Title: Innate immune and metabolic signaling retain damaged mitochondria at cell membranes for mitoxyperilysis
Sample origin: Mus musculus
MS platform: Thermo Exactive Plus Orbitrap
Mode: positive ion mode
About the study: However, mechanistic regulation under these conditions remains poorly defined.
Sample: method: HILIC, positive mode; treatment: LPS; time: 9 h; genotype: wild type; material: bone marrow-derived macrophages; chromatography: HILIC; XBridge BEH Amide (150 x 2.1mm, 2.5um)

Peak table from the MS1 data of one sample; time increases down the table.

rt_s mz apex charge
1082 690.9906 2.4e5 -
1082 195.0990 2.3e5 -
1085 506.0355 2.9e6 -
1085 679.4709 1.6e6 -
1085 752.0421 1.5e6 -
1085 229.0790 1.3e6 -
1085 834.0459 1.0e6 -
1085 216.0628 6.0e5 -
1085 843.9771 4.0e5 -
1085 879.5327 3.7e5 -
1087 341.0297 1.9e6 -
1087 638.4701 1.7e6 2
1087 587.0387 1.1e6 -
1087 505.0364 1.1e6 -
1087 259.0270 7.6e5 -
1087 423.0328 7.4e5 -
1087 682.0184 6.2e5 -
1087 761.9744 4.2e5 -
1087 795.0064 3.7e5 -
1087 749.4887 3.0e5 -
1087 529.0225 3.0e5 -
1087 597.5111 2.7e5 -
1087 155.0425 2.7e5 -
1087 468.1659 2.3e5 -
1087 139.0024 2.1e5 -
1087 831.9952 2.0e5 -
1089 761.5148 2.8e6 1
1089 695.5457 5.9e5 -
1089 669.0417 5.6e5 -
1089 751.0427 4.1e5 -
1089 836.0083 3.5e5 -
1091 302.0690 3.3e6 -
1091 843.5174 2.8e6 1
1091 884.5194 2.6e6 1
1091 712.0827 2.3e6 1
1091 720.5143 1.8e6 -
1091 794.0850 1.5e6 -
1091 876.0874 9.0e5 -
1091 153.0633 7.0e5 -
1091 736.5487 6.8e5 -
1091 777.5490 6.4e5 -
1091 499.1472 6.2e5 -
1091 818.5513 5.8e5 -
1091 802.9764 4.8e5 -
1091 871.9925 4.5e5 -
1091 177.0609 3.7e5 -
1091 152.0792 3.4e5 -
1091 426.2171 2.7e5 -
1091 189.0017 2.2e5 -
1094 679.5126 1.4e6 -
1094 159.0763 1.0e6 -
1094 176.1028 8.5e5 -
1094 859.5518 4.5e5 -
1094 678.4751 2.8e5 -
1094 248.0612 2.7e5 -
1094 877.0095 2.5e5 -
1096 235.0296 3.3e5 -
1098 820.9418 3.2e6 1
1098 142.9384 2.5e6 -
1098 790.9772 2.5e6 -
1098 831.9793 2.4e6 -
1098 872.9794 1.8e6 -
1098 633.0060 1.8e6 1
1098 668.4763 1.5e6 2
1098 709.4767 1.4e6 -
1098 611.0242 1.3e6 -
1098 818.9932 8.9e5 -
1098 166.9161 8.0e5 -
1098 677.9899 7.9e5 -
1098 832.4814 7.5e5 -
1098 718.9919 7.2e5 -
1098 636.9892 7.0e5 -
1098 873.4809 6.3e5 -
1098 790.9363 5.7e5 -
1098 708.9333 5.6e5 -
1098 759.9925 5.5e5 -
1098 301.0374 5.5e5 -
1098 626.9314 5.3e5 -
1098 368.0219 4.5e5 -
1098 595.9887 3.5e5 -
1098 585.0231 2.5e5 -
1098 162.9507 2.1e5 -
1098 419.9915 2.0e5 -
1100 544.9713 3.0e6 1
1100 627.4743 1.8e6 2
1100 586.4736 1.7e6 -
1100 654.9883 1.4e6 1
1100 791.4794 1.1e6 -
1100 750.4776 1.1e6 -
1100 736.9907 1.0e6 -
1100 545.4728 7.5e5 2
1100 800.9939 6.3e5 -
1100 585.9312 5.9e5 -
1100 589.0427 5.5e5 -
1100 749.9340 4.5e5 -
1100 465.0436 3.9e5 -
1100 831.9384 3.7e5 -
1100 279.0553 3.3e5 -
1100 493.0069 2.1e5 -
1103 408.0282 1.1e6 -
